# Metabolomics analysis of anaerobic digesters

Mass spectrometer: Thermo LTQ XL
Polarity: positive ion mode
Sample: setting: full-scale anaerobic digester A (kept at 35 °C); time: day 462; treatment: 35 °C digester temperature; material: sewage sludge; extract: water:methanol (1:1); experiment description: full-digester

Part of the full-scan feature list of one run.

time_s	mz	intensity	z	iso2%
622	254.157	1.3e4	-	-
622	525.865	9.4e3	-	-
623	164.107	1.3e5	-	-
623	164.113	1.2e5	1	16
623	286.107	8.2e4	-	-
623	218.033	2.3e4	-	-
623	324.078	2.1e4	-	-
623	266.157	1.7e4	-	-
624	402.046	9.7e3	-	-
625	136.940	3.7e4	-	-
625	402.208	2.8e4	-	-
625	208.075	1.2e4	-	-
625	270.093	9.9e3	-	-
625	279.159	9.9e3	-	-
626	104.992	1.3e5	-	-
626	268.097	6.1e4	-	-
626	562.167	4.2e4	-	-
626	506.201	2.8e4	-	-
627	524.212	4.4e4	-	-
627	515.159	3.7e4	-	-
627	541.165	3.3e4	-	-
627	90.055	2.4e4	-	-
627	427.145	2.1e4	-	-
627	363.005	1.8e4	-	-
627	375.176	1.0e4	-	-
628	499.185	3.0e5	1	-
628	546.193	2.3e5	1	-
628	477.204	2.1e5	1	7
628	325.073	6.0e4	-	-
628	198.185	3.0e4	-	-
628	222.152	1.7e4	-	-
628	125.070	1.4e4	-	-
628	585.129	1.2e4	-	-
629	263.084	1.9e5	-	-
629	240.103	5.7e4	-	-
629	325.050	1.7e5	-	-
629	568.175	1.5e5	1	-
629	299.044	1.2e5	-	-
629	140.068	1.1e5	-	-
629	521.167	6.4e4	-	-
629	308.090	3.8e4	-	-
629	386.073	3.7e4	-	-
629	239.092	2.9e4	-	-
629	261.079	2.8e4	-	-
629	240.999	2.7e4	-	-
629	239.088	2.1e4	-	-
630	308.103	3.8e4	-	-
630	311.095	3.3e4	-	-
630	590.159	3.2e4	-	-
630	239.118	3.1e4	-	-
630	146.094	2.7e4	-	-
630	222.005	2.2e4	-	-
630	419.276	1.9e4	-	-
630	450.649	1.8e4	-	-
630	375.251	1.4e4	-	-
630	261.210	1.3e4	-	-
630	463.301	1.1e4	-	-
631	543.149	6.5e4	-	-
631	180.978	5.9e4	-	-
631	81.988	1.8e4	-	-
631	122.964	1.7e4	-	-
632	239.097	4.0e4	-	-
632	308.105	3.7e4	-	-
632	82.945	3.6e4	-	-
632	625.153	3.1e4	-	-
632	381.047	3.0e4	-	-
632	326.053	1.3e4	-	-
633	82.026	6.8e4	-	-
633	347.032	6.4e4	-	-
633	501.120	3.3e4	-	-
633	262.084	2.7e4	-	-
633	134.019	2.5e4	-	-
633	146.094	2.2e4	-	-
634	261.096	3.4e4	-	-
634	239.122	2.0e4	-	-
635	447.076	2.9e5	1	7
635	331.080	5.5e4	-	-
635	74.096	3.7e4	-	-
635	460.119	3.2e4	-	-
635	369.014	2.6e4	-	-
636	80.948	9.0e4	-	-
636	367.069	4.0e4	-	-
636	341.028	2.7e4	-	-
636	298.025	2.0e4	-	-
636	451.017	1.6e4	-	-
636	93.808	1.6e4	-	-
636	414.077	1.6e4	-	-
636	529.078	1.3e5	-	-
636	611.082	7.7e4	-	-
636	268.985	3.5e4	-	-
636	121.974	1.3e4	-	-
637	105.006	3.8e4	-	-
637	693.085	2.8e4	-	-
637	164.947	1.8e4	-	-
638	106.996	6.2e4	-	-
638	268.987	5.2e4	-	-
638	254.983	2.5e4	-	-
638	326.067	2.4e4	-	-
639	268.992	1.2e5	-	-
639	516.010	6.9e4	-	-
639	761.018	5.0e4	-	-
639	353.006	4.7e4	-	-
639	330.061	3.2e4	-	-
639	269.127	3.1e4	-	-
640	187.000	1.4e5	-	-
640	186.987	7.1e4	-	-
640	186.921	4.1e4	-	-
641	104.989	1.6e5	-	-
641	172.979	1.9e4	-	-
642	598.013	4.4e4	-	-
642	64.030	3.7e4	-	-
642	426.988	2.8e4	-	-
642	164.029	1.9e4	-	-
642	283.047	1.5e4	-	-
642	204.967	1.4e4	-	-
642	82.026	1.0e5	-	-
642	408.960	2.9e4	-	-
643	326.957	3.3e4	-	-
645	597.010	2.4e5	-	-
645	246.951	4.1e4	-	-
645	61.310	2.5e4	-	-
645	104.743	1.6e4	-	-
646	268.991	8.9e4	-	-
646	186.987	7.7e4	-	-
646	254.983	3.2e4	-	-
646	311.095	2.4e4	-	-
646	452.635	2.4e4	-	-
646	222.005	1.9e4	-	-
647	186.975	3.1e4	-	-
648	679.015	1.2e5	-	-
648	187.005	4.3e4	-	-
648	186.977	3.9e4	-	-
648	187.008	3.4e4	-	-
648	269.062	2.2e4	-	-
649	186.987	7.8e4	-	-
649	268.977	4.3e4	-	-
649	325.073	3.7e4	-	-
649	186.999	2.3e5	-	-
649	104.961	8.3e4	-	-
649	165.010	3.5e4	-	-
649	90.976	2.0e4	-	-
650	106.996	4.4e4	-	-
650	517.012	2.8e4	-	-
650	268.975	2.7e4	-	-
650	414.076	1.9e4	-	-
651	508.991	2.0e4	-	-
652	162.951	6.6e4	-	-
652	65.012	3.5e4	-	-
652	490.963	2.4e4	-	-
652	123.091	1.2e4	-	-
653	269.005	1.1e5	-	-
653	268.981	3.3e4	-	-
653	186.977	2.0e4	-	-
654	269.006	9.3e4	-	-
654	186.958	3.8e4	-	-
655	142.938	1.7e5	-	-
655	80.948	1.2e5	-	-
655	246.924	1.2e5	-	-
655	594.204	5.1e4	-	-
655	492.932	2.8e4	-	-
655	350.994	2.2e4	-	-
655	93.808	1.7e4	-	-
655	268.102	1.7e4	-	-
655	105.242	1.5e4	-	-
656	164.920	2.0e5	-	-
656	328.927	8.2e4	-	-
656	332.074	5.2e4	-	-
656	268.993	7.1e4	-	-
656	66.150	2.1e4	-	-
656	186.980	2.0e4	-	-
656	574.936	1.8e4	-	-
657	104.976	7.8e4	-	-
657	410.930	6.0e4	-	-
657	286.970	1.7e4	-	-
658	244.954	1.1e5	-	-
658	331.081	7.7e4	-	-
658	128.953	4.4e4	-	-
658	269.012	3.7e4	-	-
658	172.979	1.8e4	-	-
659	187.005	4.9e4	-	-
659	258.131	3.5e4	-	-
659	165.113	2.7e4	-	-
661	330.063	2.0e4	-	-
662	140.068	3.3e4	-	-
662	121.974	2.1e4	-	-
662	194.772	1.9e4	-	-
662	530.981	2.5e4	-	-
662	181.028	2.1e4	-	-
663	104.976	5.7e4	-	-
663	93.809	1.5e4	-	-
664	413.085	4.0e4	-	-
664	448.979	3.8e4	-	-
664	525.124	1.9e4	-	-
665	59.060	3.1e5	-	-
665	452.635	4.6e4	-	-
666	391.103	3.5e4	-	-
666	495.087	3.2e4	-	-
666	374.963	2.3e4	-	-
666	328.954	1.7e4	-	-
666	114.091	1.4e4	-	-
667	82.026	6.5e4	-	-
667	292.959	3.4e4	-	-
667	128.953	3.2e4	-	-
668	80.948	1.1e5	-	-
668	453.136	4.1e4	-	-
668	451.648	3.3e4	-	-
668	115.086	1.9e4	-	-
668	204.141	1.3e4	-	-
669	353.006	3.0e4	-	-
669	464.623	2.3e4	-	-
669	186.975	2.2e4	-	-
669	289.113	1.3e4	-	-
671	494.083	1.9e5	-	-
671	576.086	6.8e4	-	-
671	483.622	6.0e4	-	-
671	414.078	3.1e4	-	-
671	105.003	1.6e4	-	-
672	286.106	2.6e4	-	-
673	332.074	5.4e4	-	-
673	308.087	5.3e4	-	-
673	597.173	5.1e4	-	-
673	226.988	5.0e4	-	-
673	325.073	4.2e4	-	-
673	565.624	3.3e4	-	-
673	308.108	2.7e4	-	-
673	121.974	1.5e4	-	-
674	74.096	9.2e4	-	-
674	371.079	4.6e4	-	-
674	464.127	4.6e4	-	-
674	658.090	3.4e4	-	-
674	186.977	2.1e4	-	-
674	412.582	2.0e4	-	-
674	172.979	1.5e4	-	-
674	215.125	1.3e4	-	-
675	344.984	9.3e4	-	-
675	308.089	6.3e4	-	-
675	451.149	4.6e4	-	-
675	484.125	2.3e4	-	-
675	330.059	2.3e4	-	-
675	308.113	2.1e4	-	-
675	268.984	1.4e4	-	-
676	308.104	6.7e4	-	-
676	165.113	4.8e4	-	-
676	484.123	3.2e4	-	-
676	392.095	2.7e4	-	-
676	286.970	2.5e4	-	-
676	187.007	2.2e4	-	-
676	61.310	1.2e4	-	-
676	390.099	3.3e5	-	-
676	524.623	3.4e4	-	-
676	443.628	2.5e4	-	-
676	679.174	1.8e4	-	-
677	310.092	2.8e5	-	-
677	180.978	7.4e4	-	-
677	615.184	4.8e4	-	-
677	426.989	2.7e4	-	-
677	453.634	2.6e4	-	-
678	60.044	3.0e5	-	-
678	186.999	1.3e5	-	-
678	448.979	3.4e4	-	-
678	597.674	2.2e4	-	-
678	447.077	1.7e4	-	-
678	510.058	1.3e4	-	-
679	80.948	1.1e5	-	-
679	330.063	1.9e4	-	-
679	308.073	1.3e4	-	-
680	331.081	7.9e4	-	-
680	452.635	7.7e4	2	-
680	463.625	5.5e4	-	-
680	310.099	4.6e4	-	-
680	122.964	2.6e4	-	-
680	375.250	1.3e4	-	-
681	508.989	2.2e4	-	-
681	105.008	1.0e4	-	-
682	366.975	8.6e4	-	-
682	288.118	2.8e4	-	-
682	586.182	2.5e4	-	-
682	414.078	2.1e4	-	-
682	266.157	1.4e4	-	-
682	368.052	1.3e4	-	-
682	93.808	1.1e4	-	-
683	105.042	3.6e5	-	-
683	453.083	4.3e4	-	-
683	123.092	2.1e4	-	-
683	593.703	1.8e4	-	-
683	289.112	1.8e4	-	-
683	156.042	1.5e4	-	-
683	173.787	1.2e4	-	-
683	207.159	1.2e4	-	-
683	451.150	4.1e4	-	-
683	81.987	2.9e4	-	-
683	82.945	2.8e4	-	-
683	114.091	2.0e4	-	-
683	106.971	2.0e4	-	-
683	472.632	1.7e4	-	-
683	457.252	1.1e4	-	-
684	331.081	8.6e4	-	-
684	426.987	3.3e4	-	-
684	260.928	2.0e4	-	-
684	285.975	1.8e4	-	-
684	388.036	1.7e4	-	-
684	164.106	1.3e4	-	-
685	164.106	1.9e4	-	-
685	104.108	1.9e4	-	-
685	218.033	1.8e4	-	-
685	203.972	1.4e4	-	-
686	60.044	3.0e5	-	-
686	286.105	2.5e4	-	-
686	311.095	2.1e4	-	-
686	124.086	1.4e4	-	-
687	80.948	9.7e4	-	-
688	262.981	1.0e5	-	-
688	594.204	5.8e4	-	-
688	453.137	2.1e4	-	-
688	98.919	9.3e3	-	-
689	288.116	2.6e4	-	-
689	62.981	1.9e4	-	-
689	286.125	1.6e4	-	-
689	610.181	1.3e4	-	-
689	164.947	1.2e4	-	-
690	325.073	6.0e4	-	-
690	286.970	2.0e4	-	-
690	269.098	9.2e3	-	-
691	284.972	2.5e5	-	-
691	332.074	3.0e4	-	-
691	510.057	1.3e4	-	-
691	173.078	1.1e4	-	-
692	331.081	4.7e4	-	-
692	279.159	1.4e4	-	-
692	308.253	9.4e3	-	-
693	286.106	4.6e4	-	-
693	148.060	2.5e4	-	-
693	360.958	2.4e4	-	-
693	120.968	1.2e4	-	-
695	299.044	1.0e4	-	-
696	289.113	2.5e4	-	-
697	77.071	1.1e4	-	-
697	330.059	1.8e4	-	-
697	324.063	1.7e4	-	-
697	508.990	9.9e3	-	-
698	216.063	1.5e4	-	-
698	78.955	1.1e4	-	-
699	123.091	3.3e4	-	-
699	286.099	2.0e4	-	-
700	165.109	5.8e4	-	-
700	308.089	4.3e4	-	-
700	286.107	3.8e4	-	-
700	451.153	3.4e4	-	-
700	308.077	1.9e4	-	-
700	98.919	1.4e4	-	-
700	452.149	1.2e4	-	-
700	99.091	1.0e4	-	-
701	60.044	3.6e5	-	-
701	286.119	4.1e4	-	-
701	82.945	2.5e4	-	-
701	463.626	1.6e4	-	-
701	414.077	1.1e4	-	-
701	307.939	8.4e3	-	-
702	244.954	2.2e4	-	-
702	193.142	9.3e3	-	-
703	122.964	5.9e4	-	-
703	164.113	2.0e4	-	-
703	64.023	1.4e4	-	-
704	121.969	1.9e4	-	-
705	346.051	8.1e4	-	-
705	308.110	1.9e4	-	-
705	286.970	1.6e4	-	-
705	220.941	1.4e4	-	-
706	326.067	7.7e4	-	-
706	286.100	2.8e4	-	-
706	286.132	1.2e4	-	-
707	80.948	5.2e4	-	-
707	76.075	2.4e4	-	-
707	286.044	9.8e3	-	-
707	286.183	8.9e3	-	-
708	130.159	2.5e5	-	-
708	165.109	7.0e4	-	-
708	239.043	2.4e4	-	-
708	162.951	1.7e4	-	-
708	408.055	7.7e3	-	-
709	218.943	7.2e4	-	-
709	300.946	3.7e4	-	-
709	368.051	1.8e4	-	-
709	64.023	1.6e4	-	-
709	158.912	1.4e4	-	-
709	196.083	1.1e4	-	-
709	64.019	8.4e3	-	-
710	609.175	8.4e4	-	-
710	268.098	4.7e4	-	-
710	285.975	2.0e4	-	-
710	384.082	8.6e3	-	-
711	104.997	1.1e4	-	-
712	510.057	1.3e4	-	-
712	330.064	1.2e4	-	-
712	193.144	8.3e3	-	-
712	308.089	6.0e4	-	-
712	308.105	3.4e4	-	-
713	326.067	7.9e4	-	-
713	594.204	7.6e4	-	-
713	217.061	6.7e4	-	-
